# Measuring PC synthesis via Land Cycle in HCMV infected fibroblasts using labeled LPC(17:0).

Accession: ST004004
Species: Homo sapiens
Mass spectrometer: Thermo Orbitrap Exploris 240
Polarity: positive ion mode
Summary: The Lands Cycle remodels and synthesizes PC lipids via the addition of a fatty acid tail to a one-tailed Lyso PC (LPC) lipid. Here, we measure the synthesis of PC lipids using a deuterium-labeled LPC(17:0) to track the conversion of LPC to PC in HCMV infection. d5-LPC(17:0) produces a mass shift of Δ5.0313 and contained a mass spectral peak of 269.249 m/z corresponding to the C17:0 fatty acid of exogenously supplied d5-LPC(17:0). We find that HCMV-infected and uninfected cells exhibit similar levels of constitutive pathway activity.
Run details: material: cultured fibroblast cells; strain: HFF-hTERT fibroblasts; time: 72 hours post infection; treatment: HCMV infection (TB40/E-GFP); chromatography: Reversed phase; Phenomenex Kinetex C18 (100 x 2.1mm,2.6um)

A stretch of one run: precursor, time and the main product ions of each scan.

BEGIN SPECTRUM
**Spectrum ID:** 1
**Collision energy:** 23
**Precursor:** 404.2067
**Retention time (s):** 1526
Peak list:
62.9432=17
66.9727=14
193.7943=16
202.1578=15
228.9655=100
294.8725=13
311.0786=13
392.7879=14
END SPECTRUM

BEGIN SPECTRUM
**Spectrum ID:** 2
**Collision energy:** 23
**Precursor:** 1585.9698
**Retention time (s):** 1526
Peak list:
293.0386=92
469.8276=87
786.8369=98
1174.1122=100
1340.7684=94
END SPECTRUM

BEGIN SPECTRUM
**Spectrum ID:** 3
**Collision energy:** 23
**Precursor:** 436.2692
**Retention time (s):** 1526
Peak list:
63.9995=78
94.0998=76
100.9431=68
138.8287=89
228.9659=100
END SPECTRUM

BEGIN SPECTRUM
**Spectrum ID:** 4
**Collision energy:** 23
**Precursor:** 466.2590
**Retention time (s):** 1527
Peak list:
71.1039=11
117.9578=12
117.9634=11
203.9213=11
228.9659=100
END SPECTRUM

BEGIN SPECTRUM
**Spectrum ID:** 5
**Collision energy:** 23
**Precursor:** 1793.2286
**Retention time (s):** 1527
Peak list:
161.1227=17
217.4222=15
228.9547=22
228.9703=100
437.9079=18
600.9340=13
613.8320=15
634.0936=13
662.9868=14
699.2974=14
825.1472=15
END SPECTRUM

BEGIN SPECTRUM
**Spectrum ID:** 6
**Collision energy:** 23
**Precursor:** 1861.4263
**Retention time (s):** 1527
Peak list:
167.4902=26
202.0781=100
203.0817=29
228.9685=30
259.7693=31
298.9525=30
377.9899=30
410.0381=27
428.8100=25
1137.0146=30
1410.7355=28
1777.7981=30
END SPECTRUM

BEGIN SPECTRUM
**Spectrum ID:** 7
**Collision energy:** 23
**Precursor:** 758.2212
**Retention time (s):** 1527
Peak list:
88.9785=8
149.0452=17
167.0559=9
202.0779=42
203.0815=9
221.0848=24
225.0432=22
228.9655=9
239.0950=18
281.0510=54
299.0615=100
341.0190=14
355.0695=53
359.0285=46
415.0359=60
429.0884=85
503.1072=72
665.6292=8
END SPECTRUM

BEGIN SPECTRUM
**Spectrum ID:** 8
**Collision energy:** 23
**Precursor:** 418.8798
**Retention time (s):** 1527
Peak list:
50.3998=18
54.1963=18
80.6931=18
143.7176=20
149.3795=19
162.8348=18
202.0778=100
228.9651=40
END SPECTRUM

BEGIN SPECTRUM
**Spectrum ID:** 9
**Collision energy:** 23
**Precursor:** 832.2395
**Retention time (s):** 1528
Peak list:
88.9779=10
202.0779=41
213.1816=7
215.9858=8
221.0848=18
221.9830=7
225.0436=12
228.9696=19
239.0954=16
281.0511=14
299.0624=23
355.0701=100
405.8401=7
415.0370=10
429.0882=16
503.1093=11
644.8707=8
END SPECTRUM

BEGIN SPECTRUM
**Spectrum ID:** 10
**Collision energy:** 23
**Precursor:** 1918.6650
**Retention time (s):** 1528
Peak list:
186.8124=19
202.0780=100
203.0822=24
228.9739=39
232.3629=21
341.3461=20
410.0497=18
497.6670=20
536.9334=19
662.0552=17
1144.6058=18
1218.5934=18
1257.8534=19
1713.7781=20
END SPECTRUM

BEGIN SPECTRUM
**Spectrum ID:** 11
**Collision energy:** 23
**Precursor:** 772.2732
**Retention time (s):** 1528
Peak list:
202.0777=100
228.9670=40
333.4062=17
635.2921=19
END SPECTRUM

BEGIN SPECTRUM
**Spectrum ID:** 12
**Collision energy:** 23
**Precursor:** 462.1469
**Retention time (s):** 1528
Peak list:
57.3067=16
84.1701=15
87.6833=16
90.5893=14
202.0780=100
228.9595=18
235.8589=17
END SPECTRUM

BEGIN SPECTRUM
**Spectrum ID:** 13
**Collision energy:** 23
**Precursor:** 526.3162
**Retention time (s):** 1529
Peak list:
202.0779=100
225.0725=19
338.3506=21
501.8221=20
END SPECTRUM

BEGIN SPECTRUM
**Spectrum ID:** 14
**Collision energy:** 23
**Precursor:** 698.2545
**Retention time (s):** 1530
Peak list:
141.9338=94
183.8158=89
228.9595=85
239.0953=100
END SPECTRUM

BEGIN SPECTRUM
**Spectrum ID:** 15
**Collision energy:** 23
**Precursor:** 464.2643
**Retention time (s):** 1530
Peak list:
75.9558=21
88.9782=23
93.9324=19
220.2402=20
228.9557=43
228.9713=100
304.9702=20
330.8255=19
426.0239=21
END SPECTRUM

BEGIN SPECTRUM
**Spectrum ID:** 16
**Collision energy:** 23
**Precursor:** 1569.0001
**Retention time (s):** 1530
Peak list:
182.5098=89
238.1066=99
279.6365=91
301.3839=89
302.7637=88
422.1024=97
506.7031=100
END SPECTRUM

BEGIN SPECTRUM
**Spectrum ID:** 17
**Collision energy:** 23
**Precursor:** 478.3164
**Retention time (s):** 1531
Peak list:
179.2248=53
193.8021=51
228.9647=100
269.7571=54
306.8206=56
END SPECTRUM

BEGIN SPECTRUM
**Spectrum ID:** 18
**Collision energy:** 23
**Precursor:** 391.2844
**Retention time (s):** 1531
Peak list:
72.9530=90
88.9781=93
93.8961=100
166.8948=82
END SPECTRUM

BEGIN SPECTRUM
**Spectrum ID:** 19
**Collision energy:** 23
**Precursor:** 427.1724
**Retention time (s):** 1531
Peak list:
158.8763=19
177.8450=20
317.1541=18
346.8660=19
427.1729=100
END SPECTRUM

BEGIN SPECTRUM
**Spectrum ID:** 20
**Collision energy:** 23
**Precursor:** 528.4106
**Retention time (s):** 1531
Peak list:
123.8414=88
212.7706=69
228.9606=100
518.2168=84
END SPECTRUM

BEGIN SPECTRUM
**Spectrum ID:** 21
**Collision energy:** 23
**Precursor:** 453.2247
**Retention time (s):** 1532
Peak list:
125.0119=15
165.9512=16
172.0627=14
174.1462=14
228.9630=100
256.8229=14
279.3283=14
294.8394=15
453.2238=86
END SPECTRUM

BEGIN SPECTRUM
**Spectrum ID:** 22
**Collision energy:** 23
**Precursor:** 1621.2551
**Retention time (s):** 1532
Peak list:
186.0861=79
202.5405=78
212.5692=76
213.0839=75
228.9626=87
231.9272=85
276.8138=83
295.2556=100
308.5649=80
386.2799=80
468.7398=79
646.0493=76
652.2874=78
846.6086=88
969.0669=89
998.7849=81
1119.3871=81
1148.6714=91
END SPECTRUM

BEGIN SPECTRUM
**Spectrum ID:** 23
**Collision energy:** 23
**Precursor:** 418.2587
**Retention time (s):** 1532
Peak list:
68.0630=47
68.8930=54
85.1083=43
88.9783=52
138.8440=51
202.0659=100
202.0891=94
226.7623=47
228.9708=55
233.0018=43
END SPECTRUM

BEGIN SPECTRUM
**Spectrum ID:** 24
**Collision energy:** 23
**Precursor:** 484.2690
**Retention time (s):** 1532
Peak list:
51.9256=32
109.8672=33
109.9893=27
202.0657=53
202.0890=57
360.0428=32
371.3070=37
484.2758=100
END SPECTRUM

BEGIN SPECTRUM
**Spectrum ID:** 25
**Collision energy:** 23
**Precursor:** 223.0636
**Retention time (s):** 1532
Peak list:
68.9296=15
71.0798=12
89.0598=15
114.0491=14
223.0636=100
END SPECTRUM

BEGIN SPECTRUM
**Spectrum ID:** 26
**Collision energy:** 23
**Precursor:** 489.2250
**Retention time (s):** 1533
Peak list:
57.9784=4
81.9212=5
95.8959=5
228.9674=7
233.9614=5
421.4467=4
489.2242=100
END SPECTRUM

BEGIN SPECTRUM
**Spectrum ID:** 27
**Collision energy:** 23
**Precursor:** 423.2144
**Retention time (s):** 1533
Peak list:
54.9575=5
55.9948=6
57.9324=5
160.1606=6
228.9606=8
228.9728=9
264.1000=5
363.7896=6
423.2137=100
END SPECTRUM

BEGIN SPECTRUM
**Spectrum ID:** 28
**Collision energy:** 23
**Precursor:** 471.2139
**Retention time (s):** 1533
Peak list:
62.9639=14
62.9660=14
67.9202=14
83.0878=14
117.0326=14
144.8919=13
202.0658=25
228.9657=97
471.2131=100
END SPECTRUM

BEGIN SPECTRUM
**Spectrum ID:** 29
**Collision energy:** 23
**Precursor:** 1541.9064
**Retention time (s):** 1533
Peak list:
226.7011=71
228.9661=97
248.8027=68
388.5540=84
438.7723=71
524.7418=79
713.5592=75
1209.8622=90
1285.8425=100
END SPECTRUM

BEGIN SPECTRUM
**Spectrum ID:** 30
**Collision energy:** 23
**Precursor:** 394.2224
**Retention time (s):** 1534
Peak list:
66.9186=76
88.9784=100
246.0018=63
262.8347=65
344.8246=70
367.1320=66
END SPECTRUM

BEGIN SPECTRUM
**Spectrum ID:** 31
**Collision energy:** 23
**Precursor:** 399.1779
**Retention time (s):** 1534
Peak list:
84.0164=2
166.8471=2
178.9610=2
228.9617=2
281.9567=2
298.3249=3
304.6740=2
399.1776=100
END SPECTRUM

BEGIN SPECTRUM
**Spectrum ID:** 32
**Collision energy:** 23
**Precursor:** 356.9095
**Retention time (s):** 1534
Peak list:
73.0468=52
91.0573=56
146.9930=44
228.9718=68
287.0068=100
332.9637=44
END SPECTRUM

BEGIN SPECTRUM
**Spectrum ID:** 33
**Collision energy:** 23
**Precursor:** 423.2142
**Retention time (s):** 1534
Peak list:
65.1518=100
84.1338=81
113.5025=90
175.6404=97
225.7317=90
317.9195=84
END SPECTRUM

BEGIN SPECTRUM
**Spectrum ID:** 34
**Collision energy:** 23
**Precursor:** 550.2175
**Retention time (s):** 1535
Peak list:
78.9328=85
86.8675=93
121.0668=93
138.8602=89
159.9984=96
211.7746=94
234.7363=85
261.8377=100
319.7278=100
END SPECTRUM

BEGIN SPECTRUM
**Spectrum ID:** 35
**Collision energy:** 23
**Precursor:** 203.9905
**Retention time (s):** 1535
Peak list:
150.8491=14
163.1393=15
203.9903=100
END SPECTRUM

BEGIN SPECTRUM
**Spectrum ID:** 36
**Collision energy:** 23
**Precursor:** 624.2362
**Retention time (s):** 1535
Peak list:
228.9677=100
256.8601=70
273.1039=78
284.7439=86
545.6678=80
END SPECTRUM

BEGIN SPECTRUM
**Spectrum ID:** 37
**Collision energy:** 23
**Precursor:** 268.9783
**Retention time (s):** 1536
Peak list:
53.0929=100
55.9525=87
58.1969=79
59.0364=89
68.9299=78
END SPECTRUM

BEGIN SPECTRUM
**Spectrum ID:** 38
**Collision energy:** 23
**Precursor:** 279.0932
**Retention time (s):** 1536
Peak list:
68.9488=6
84.9241=7
95.0284=6
136.1710=6
228.9631=12
279.0931=100
END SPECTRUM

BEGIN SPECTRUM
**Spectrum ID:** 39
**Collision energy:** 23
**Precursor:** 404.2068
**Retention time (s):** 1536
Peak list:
88.9784=37
154.0690=30
228.9713=100
354.7798=34
END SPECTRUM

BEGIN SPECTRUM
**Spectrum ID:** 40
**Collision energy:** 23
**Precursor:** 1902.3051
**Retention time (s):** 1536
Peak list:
173.5705=23
228.9569=55
228.9723=100
373.9874=24
473.4283=27
700.6240=26
750.7832=25
1172.3048=30
1249.9520=28
1570.7859=31
1571.8513=33
END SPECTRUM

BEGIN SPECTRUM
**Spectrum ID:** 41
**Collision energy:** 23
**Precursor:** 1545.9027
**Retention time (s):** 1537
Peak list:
152.1492=83
170.6028=79
192.8900=79
228.9633=100
241.3257=87
253.5010=95
297.0707=76
300.7405=79
421.2959=92
1025.8954=84
1073.6360=96
END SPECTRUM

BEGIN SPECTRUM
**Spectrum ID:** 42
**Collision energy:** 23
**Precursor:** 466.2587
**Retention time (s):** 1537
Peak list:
59.0090=68
71.0976=75
110.9059=84
131.1613=74
201.1076=80
207.9945=100
227.1812=84
316.2313=73
END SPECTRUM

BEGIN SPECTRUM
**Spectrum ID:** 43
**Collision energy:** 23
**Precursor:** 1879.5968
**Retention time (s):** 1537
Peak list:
157.0633=82
175.0795=79
227.3070=100
248.5980=73
271.9231=75
549.1149=87
627.8716=78
END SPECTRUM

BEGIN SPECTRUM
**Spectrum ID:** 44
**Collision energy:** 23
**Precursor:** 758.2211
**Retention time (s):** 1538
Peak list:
80.9479=10
167.0554=9
219.2428=6
221.0849=19
225.0433=11
239.0953=15
281.0511=31
295.1040=7
299.0614=100
341.0180=14
344.9750=6
355.0703=36
359.0286=40
369.1221=6
415.0367=40
429.0888=58
503.1063=54
758.2210=8
END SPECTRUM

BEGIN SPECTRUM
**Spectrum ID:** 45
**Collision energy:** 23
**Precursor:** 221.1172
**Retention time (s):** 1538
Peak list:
57.8953=4
90.9769=15
104.8482=5
221.1172=100
END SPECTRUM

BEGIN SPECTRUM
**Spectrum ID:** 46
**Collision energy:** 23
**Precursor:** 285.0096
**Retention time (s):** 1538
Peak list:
155.0528=69
228.9650=100
END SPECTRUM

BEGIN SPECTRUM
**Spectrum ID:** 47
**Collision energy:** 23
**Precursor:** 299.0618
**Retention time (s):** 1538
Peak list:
80.8903=44
107.9815=51
151.8468=45
152.0369=45
168.0730=48
192.1600=44
202.0657=100
214.8560=45
228.9704=66
282.1976=51
END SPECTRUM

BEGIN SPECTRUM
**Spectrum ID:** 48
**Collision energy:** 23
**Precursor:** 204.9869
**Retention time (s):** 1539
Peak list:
88.9779=14
192.8224=11
204.9871=100
END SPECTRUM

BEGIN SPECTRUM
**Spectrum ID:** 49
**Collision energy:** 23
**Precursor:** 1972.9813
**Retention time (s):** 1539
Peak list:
185.2025=14
202.0889=29
204.3871=14
228.9618=100
258.2232=15
296.2087=14
1008.0793=16
1076.2469=15
1473.7294=15
1655.3579=15
1675.2584=15
END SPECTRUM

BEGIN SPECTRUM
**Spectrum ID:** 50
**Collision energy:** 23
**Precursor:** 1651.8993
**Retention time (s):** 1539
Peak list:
179.3381=79
205.0818=77
228.9664=100
295.0804=91
514.8779=76
534.4128=74
557.1167=77
884.6490=82
END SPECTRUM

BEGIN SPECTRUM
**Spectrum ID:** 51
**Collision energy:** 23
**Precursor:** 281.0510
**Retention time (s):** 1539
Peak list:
63.9948=29
122.9765=24
176.8019=26
202.0658=54
208.1883=24
255.8578=25
281.0520=100
END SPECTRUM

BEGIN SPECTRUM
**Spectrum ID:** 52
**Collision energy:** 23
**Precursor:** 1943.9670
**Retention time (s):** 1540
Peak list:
158.6641=47
202.0889=100
228.9637=60
461.7756=56
489.5525=54
603.2725=52
609.4244=64
838.3270=56
1149.7603=51
1346.5708=60
END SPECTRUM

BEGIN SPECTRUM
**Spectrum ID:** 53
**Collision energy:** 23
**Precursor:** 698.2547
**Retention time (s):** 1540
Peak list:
187.0757=46
202.0889=54
204.0019=41
221.0832=53
228.9597=100
264.1025=44
508.6001=51
585.5739=46
END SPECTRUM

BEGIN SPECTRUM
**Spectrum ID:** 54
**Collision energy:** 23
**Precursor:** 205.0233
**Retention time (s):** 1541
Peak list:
55.9370=9
58.0781=9
77.0679=10
88.9783=21
202.0891=18
205.0232=100
END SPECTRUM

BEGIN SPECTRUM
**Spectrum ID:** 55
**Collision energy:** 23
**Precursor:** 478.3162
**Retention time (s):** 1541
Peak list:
62.0647=53
80.9477=68
193.9915=53
202.0892=100
213.9381=59
228.9704=95
233.2490=59
310.7905=57
410.0546=51
459.0824=54
END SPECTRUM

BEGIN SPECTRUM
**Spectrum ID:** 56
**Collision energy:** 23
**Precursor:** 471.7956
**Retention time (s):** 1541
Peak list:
102.9429=85
134.0913=72
139.1388=74
188.0336=71
228.9661=100
319.3177=91
END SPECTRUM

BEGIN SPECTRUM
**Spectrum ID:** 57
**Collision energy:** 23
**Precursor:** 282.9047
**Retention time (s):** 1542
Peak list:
50.9864=55
97.8843=58
140.1241=56
202.0890=100
245.0833=61
268.9186=57
END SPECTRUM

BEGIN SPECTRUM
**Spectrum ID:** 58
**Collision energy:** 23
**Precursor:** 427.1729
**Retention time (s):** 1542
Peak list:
53.0195=19
136.1232=18
145.9981=25
228.9624=44
228.9750=23
427.1720=100
END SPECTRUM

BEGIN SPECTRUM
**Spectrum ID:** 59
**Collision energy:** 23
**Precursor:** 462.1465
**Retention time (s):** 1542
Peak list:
103.0457=19
140.8879=15
202.0778=100
228.9687=18
319.9631=15
359.3191=16
END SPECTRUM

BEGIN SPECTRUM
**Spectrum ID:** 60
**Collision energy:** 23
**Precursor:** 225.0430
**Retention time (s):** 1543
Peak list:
94.9513=21
130.9163=14
189.2202=15
202.0778=100
203.0832=16
225.0435=49
END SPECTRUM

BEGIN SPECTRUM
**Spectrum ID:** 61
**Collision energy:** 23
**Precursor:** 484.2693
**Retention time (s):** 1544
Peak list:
93.0400=13
202.0780=100
228.9710=22
244.1052=15
340.1859=14
484.2737=26
END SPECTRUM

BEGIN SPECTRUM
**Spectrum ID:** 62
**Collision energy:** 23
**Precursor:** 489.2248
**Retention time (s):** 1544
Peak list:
71.0438=5
103.9194=5
106.9767=6
178.0846=5
202.0780=26
228.9649=14
241.0305=5
313.1443=5
430.9234=5
472.2711=5
489.2245=100
END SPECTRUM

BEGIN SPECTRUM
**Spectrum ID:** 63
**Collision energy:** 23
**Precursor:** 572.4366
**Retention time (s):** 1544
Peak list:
129.9335=18
135.1373=20
202.0778=100
314.3426=18
349.9271=19
529.6888=18
END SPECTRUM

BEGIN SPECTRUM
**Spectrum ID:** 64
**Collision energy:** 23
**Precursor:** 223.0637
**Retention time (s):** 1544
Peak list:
52.9779=16
102.0180=17
202.0781=100
223.0640=94
END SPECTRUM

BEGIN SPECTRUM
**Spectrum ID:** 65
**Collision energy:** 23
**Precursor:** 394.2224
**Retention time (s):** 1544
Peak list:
69.9456=15
80.9220=17
202.0774=100
203.0830=23
228.9700=32
256.9051=20
END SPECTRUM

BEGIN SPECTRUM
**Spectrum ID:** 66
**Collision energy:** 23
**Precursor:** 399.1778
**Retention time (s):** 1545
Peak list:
85.0494=2
97.8885=2
202.0773=8
203.0813=2
228.9670=3
399.1776=100
END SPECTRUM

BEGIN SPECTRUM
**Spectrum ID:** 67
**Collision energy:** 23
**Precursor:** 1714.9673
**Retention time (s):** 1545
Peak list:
160.0393=24
163.2721=23
202.0782=100
297.9059=24
305.3905=21
346.5327=24
352.0592=23
455.5113=32
595.1641=26
650.2014=31
721.6604=23
916.5688=28
1073.1177=27
END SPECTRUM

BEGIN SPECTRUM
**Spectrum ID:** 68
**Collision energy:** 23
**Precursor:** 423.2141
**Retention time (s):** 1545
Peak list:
75.9481=5
88.9782=12
176.0519=6
228.9686=16
273.8622=6
283.7844=6
423.2140=100
END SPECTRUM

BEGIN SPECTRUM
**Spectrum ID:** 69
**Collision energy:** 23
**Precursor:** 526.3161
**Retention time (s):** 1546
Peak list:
151.0222=14
188.9778=13
228.9655=100
257.1669=14
312.8587=14
496.2990=13
500.9252=13
END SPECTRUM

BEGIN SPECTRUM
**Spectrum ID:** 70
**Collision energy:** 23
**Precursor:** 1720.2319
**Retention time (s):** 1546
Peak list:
156.2655=87
253.3280=79
552.9098=95
741.9718=100
END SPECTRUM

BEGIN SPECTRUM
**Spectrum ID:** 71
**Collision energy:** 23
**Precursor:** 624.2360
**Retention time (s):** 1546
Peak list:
90.8764=41
128.9505=45
138.0017=40
202.0657=83
228.9640=100
313.8781=48
325.9895=41
386.2519=51
393.0161=47
485.5832=48
END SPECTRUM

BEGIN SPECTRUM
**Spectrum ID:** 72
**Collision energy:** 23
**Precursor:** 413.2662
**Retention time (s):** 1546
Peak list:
68.9859=24
75.9214=26
82.0536=22
82.0925=24
197.9643=23
228.9631=38
313.3268=26
349.4141=29
413.2662=100
END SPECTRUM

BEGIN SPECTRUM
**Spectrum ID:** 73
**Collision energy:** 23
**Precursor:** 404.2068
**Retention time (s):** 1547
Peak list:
119.8549=44
184.2235=46
195.8066=45
228.9602=100
228.9727=55
360.8535=52
END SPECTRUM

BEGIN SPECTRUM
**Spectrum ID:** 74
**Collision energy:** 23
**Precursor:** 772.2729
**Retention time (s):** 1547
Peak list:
124.8341=29
191.8935=25
228.9690=100
375.3376=25
END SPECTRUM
